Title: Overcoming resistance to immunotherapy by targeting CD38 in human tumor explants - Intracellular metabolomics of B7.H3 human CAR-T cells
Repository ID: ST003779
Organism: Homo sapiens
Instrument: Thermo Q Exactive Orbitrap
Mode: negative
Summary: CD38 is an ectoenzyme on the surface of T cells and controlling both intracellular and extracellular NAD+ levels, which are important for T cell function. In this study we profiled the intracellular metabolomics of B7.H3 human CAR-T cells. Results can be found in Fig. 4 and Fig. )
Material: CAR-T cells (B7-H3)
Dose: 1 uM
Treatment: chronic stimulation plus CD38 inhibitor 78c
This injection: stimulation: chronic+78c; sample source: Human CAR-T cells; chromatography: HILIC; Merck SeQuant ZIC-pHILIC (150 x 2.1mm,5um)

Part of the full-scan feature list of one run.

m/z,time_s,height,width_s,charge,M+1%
116.025,342,1.7e5,12,-,-
114.019,343,2.3e5,37,-,-
116.035,344,4.5e5,15,-,-
246.033,344,3.1e5,41,-,-
108.020,346,5.7e5,9,-,-
160.062,346,2.4e5,9,-,-
95.025,346,2.0e5,9,-,-
198.040,348,6.2e5,68,-,-
173.083,355,4.2e5,9,-,-
111.020,355,3.4e5,39,-,-
200.094,355,2.9e5,9,-,-
400.868,355,2.1e5,31,-,-
171.041,355,1.7e5,13,-,-
206.067,356,4.4e5,30,-,-
267.073,358,2.8e5,20,-,-
112.988,358,1.8e5,10,-,-
344.976,360,1.9e5,51,-,-
307.056,362,2.6e5,54,-,-
71.014,368,6.7e5,51,-,-
231.109,368,2.0e5,19,-,-
390.067,369,2.5e5,28,1,23
275.088,369,1.7e5,14,-,-
112.988,370,5.2e5,11,-,-
204.970,370,2.8e5,66,-,-
319.030,370,2.1e5,39,-,-
289.037,374,4.6e5,22,1,10
177.040,374,2.5e5,23,-,-
186.045,374,2.4e5,26,-,-
146.017,374,2.4e5,41,-,-
226.996,376,1.0e6,28,1,9
187.042,376,1.0e6,29,-,-
172.025,376,9.5e5,36,-,-
203.082,376,7.3e5,18,1,12
301.020,376,7.3e5,35,1,14
161.009,376,4.9e5,40,-,-
381.031,376,1.7e5,29,-,-
364.052,377,1.2e6,29,1,13
99.009,377,1.1e6,37,-,-
347.025,377,8.4e5,28,-,-
383.046,377,7.3e5,27,1,16
